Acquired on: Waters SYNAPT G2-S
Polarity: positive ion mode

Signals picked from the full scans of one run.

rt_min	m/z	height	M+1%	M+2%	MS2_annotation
8.60	288.9854	2.6e4	4	7
8.60	163.9772	2.0e4	-	-
8.60	398.0298	1.8e4	-	-
8.60	795.0538	1.7e4	23	30
8.60	789.0420	1.5e4	-	-
8.60	273.0171	1.4e4	-	-
8.60	539.0175	1.4e4	-	-
8.60	246.1803	1.4e4	13	-
8.60	108.0117	1.2e4	-	-
8.60	523.0440	1.1e4	-	-
8.60	148.0037	9.1e3	-	-
8.60	833.0086	7.9e3	26	-
8.66	366.0567	3.0e4	-	-
8.66	276.1431	8.5e3	-	-
8.75	248.1486	1.8e6	10	1
8.75	189.0755	7.6e4	-	-
8.75	402.1241	1.8e4	19	-
8.75	103.0391	1.7e4	-	-
8.75	145.0495	1.2e4	-	-
8.81	599.1128	1.5e5	29	7
8.81	203.0520	2.4e4	7	-
8.81	379.1191	2.1e4	-	-
8.81	157.0970	1.9e4	-	-
8.81	395.0928	1.3e4	-	-
8.81	192.1228	1.0e4	-	-
8.89	615.0869	8.6e5	29	12
8.89	697.1644	3.6e5	34	14
8.89	807.1275	2.4e5	37	17
8.89	681.1904	9.3e4	36	10
8.89	779.2418	9.3e4	40	17
8.89	204.1338	8.3e4	-	-
8.89	791.1533	5.9e4	38	12
8.89	380.0937	5.6e4	13	-
8.89	364.1198	4.8e4	-	-
8.89	759.2017	3.4e4	40	18
8.89	677.1229	2.9e4	34	-
8.89	763.2682	2.8e4	45	12
8.89	643.1382	1.6e4	32	11
8.89	451.0972	1.6e4	28	-
8.89	743.2253	1.5e4	36	12
8.89	469.1079	1.4e4	23	-
8.89	277.0884	1.3e4	-	-
8.89	661.1480	1.2e4	-	-
8.89	839.1532	1.2e4	-	-
8.89	725.2161	1.2e4	40	-
8.89	567.1595	1.0e4	34	-
8.89	162.1124	1.0e4	-	-
8.89	841.2774	9.0e3	-	-
8.89	533.1754	8.8e3	-	-
8.89	551.1854	8.7e3	38	-
8.89	631.1382	8.3e3	40	-
8.89	713.2156	7.7e3	43	-
8.95	202.0682	5.9e4	-	-
8.95	659.1124	5.0e4	34	-
8.95	741.1903	3.4e4	38	17
8.95	143.0311	2.5e4	-	-
8.95	786.1991	2.3e4	43	11
8.95	647.1123	2.1e4	29	15
8.95	729.1904	1.7e4	41	-
8.95	823.2679	1.2e4	50	13
8.95	769.1717	1.1e4	40	15
8.95	179.0789	9.0e3	-	-
8.95	485.0820	8.6e3	23	-
9.10	268.0510	6.6e5	9	-
9.10	186.1058	6.3e5	8	-
9.10	230.0954	2.5e5	-	-	C9H16N3O2S+
9.10	306.0066	1.6e5	-	-
9.10	495.1222	1.2e5	-	-
9.10	164.9883	1.2e5	-	-
9.10	127.0326	1.1e5	-	-
9.10	180.9833	5.3e4	-	-
9.10	246.9333	4.2e4	-	-
9.10	224.0612	3.5e4	-	-
9.10	308.0045	2.5e4	-	-
9.16	283.0618	8.0e4	12	-
9.16	195.9938	1.9e4	-	-
9.16	207.0223	8.6e3	-	-
9.16	222.0458	8.4e3	-	-
9.30	314.7863	8.8e3	-	-
9.38	412.7624	1.0e4	-	-
9.38	330.8170	8.6e3	-	-
9.38	624.7459	8.0e3	-	-
9.44	176.8752	8.1e5	1	19
9.44	332.8928	2.7e5	5	26
9.44	136.9403	2.5e5	2	11
9.44	234.9165	2.1e5	3	19
9.44	528.8454	1.2e5	10	40
9.44	430.8691	6.4e4	8	32
9.44	372.8276	5.3e4	6	33
9.44	666.7564	4.4e4	-	-
9.44	626.8214	4.0e4	-	-
9.44	470.8040	3.6e4	-	-
9.44	568.7805	3.3e4	11	51
9.44	764.7328	2.9e4	15	68
9.44	804.6673	2.8e4	33	84
9.44	668.7547	2.3e4	-	-
9.44	628.8198	2.0e4	-	-
9.44	290.8824	1.5e4	-	-
9.44	472.8025	1.5e4	-	-
9.44	608.7152	1.3e4	-	-
9.44	486.8352	1.2e4	-	-
9.44	706.6916	1.2e4	31	69
9.44	510.7387	1.0e4	-	-
9.44	180.8714	8.7e3	-	-
9.44	526.7697	8.4e3	-	-
9.44	388.8587	7.9e3	-	-
9.44	610.7134	7.4e3	-	-
9.44	808.6622	7.2e3	-	-
9.44	428.7933	7.0e3	-	-
9.59	272.9764	6.9e4	-	-
9.65	363.9849	4.6e5	8	17
9.65	243.9434	1.2e5	-	-
9.65	270.0632	5.7e4	-	-	C8H16NO7S+
9.65	252.0530	5.0e4	-	-
9.65	308.0188	4.3e4	-	-
9.65	290.0083	4.0e4	-	-
9.65	126.0222	2.9e4	-	-
9.65	245.9412	1.8e4	-	-
9.65	326.0292	1.8e4	-	-
9.65	168.0322	1.7e4	-	-
9.65	205.9876	1.5e4	-	-
9.65	234.0422	1.5e4	-	-
9.65	204.0318	1.2e4	-	-
9.65	163.9776	1.1e4	-	-
9.65	241.9878	9.7e3	-	-
9.65	461.9613	8.6e3	-	-
9.65	743.1980	8.3e3	-	-
9.73	469.0945	2.9e5	-	-
9.73	156.0421	1.6e4	-	-
9.73	171.1490	1.6e4	12	-
9.73	188.1753	1.0e4	-	-
9.73	100.0760	9.6e3	-	-
9.79	615.0868	6.6e5	29	12
9.79	467.0715	2.9e4	21	-
9.79	549.1488	1.6e4	32	-
9.79	511.0974	1.5e4	28	-
9.79	661.1169	9.4e3	-	-
9.79	485.0818	9.0e3	21	-
9.88	137.0459	3.7e4	7	-
9.88	507.0499	2.8e4	16	12
9.94	162.1124	1.9e6	6	-	C7H16NO3+
9.94	103.0392	1.3e5	4	-
9.94	588.1069	1.1e5	-	-
9.94	102.0916	3.1e4	7	-
10.00	132.0770	5.4e4	-	-
10.00	348.0678	1.0e4	-	-
10.14	189.1231	1.6e4	-	-
10.14	118.0864	1.4e4	-	-
10.14	288.2272	1.1e4	-	-
10.22	594.1573	2.3e5	29	6
10.22	577.1310	2.1e5	30	6
10.22	333.0851	1.5e5	-	-
10.22	676.2346	5.9e4	39	9
10.22	429.1158	5.0e4	22	4
10.22	371.0403	4.5e4	-	-
10.22	371.1115	4.3e4	-	-
10.22	786.1983	4.3e4	43	13
10.22	758.3123	1.7e4	54	17
10.22	171.1489	1.6e4	-	-
10.22	190.1434	1.5e4	-	-
10.22	355.0673	1.2e4	-	-
10.22	385.0897	1.2e4	32	-
10.22	188.1754	1.1e4	-	-
10.22	100.0760	9.5e3	-	-
10.22	741.2859	8.9e3	50	16
10.22	511.1935	8.5e3	-	-
10.22	758.2168	7.9e3	-	-
10.28	745.4156	6.8e4	35	-
10.28	659.2085	4.5e4	36	9
10.28	621.1566	2.1e4	42	11
10.28	769.1711	1.9e4	46	14
10.28	467.0712	1.9e4	27	11
10.28	703.2338	1.2e4	36	-
10.28	193.0491	1.0e4	-	-
10.28	156.0420	8.8e3	-	-
10.28	511.0972	8.4e3	-	-
10.28	549.1482	7.8e3	-	-
10.37	304.1742	3.1e5	-	-
10.37	697.1642	1.9e5	34	15
10.37	348.0688	1.4e5	-	-
10.37	807.1273	1.3e5	82	29
10.37	779.2416	4.7e4	40	18
10.37	659.1121	2.9e4	31	15
10.37	759.2040	2.3e4	-	-
10.37	677.1227	2.0e4	32	-
10.37	741.1899	1.9e4	43	26
10.37	647.1120	1.4e4	33	84
10.37	729.1893	1.1e4	42	-
10.37	839.1529	9.1e3	-	-
10.43	136.0619	1.2e5	6	-
10.43	423.0827	1.0e5	-	-
10.43	250.0736	7.6e4	-	-
10.43	130.0500	5.6e4	5	-
10.43	134.0271	5.5e4	-	-
10.43	422.1037	4.6e4	-	-
10.43	407.1085	2.4e4	-	-
10.43	369.2477	8.5e3	22	-
10.49	385.1271	2.7e5	15	-	C14H21N6O5S+
10.49	359.2022	2.4e5	-	-
10.49	236.0789	1.3e5	-	-
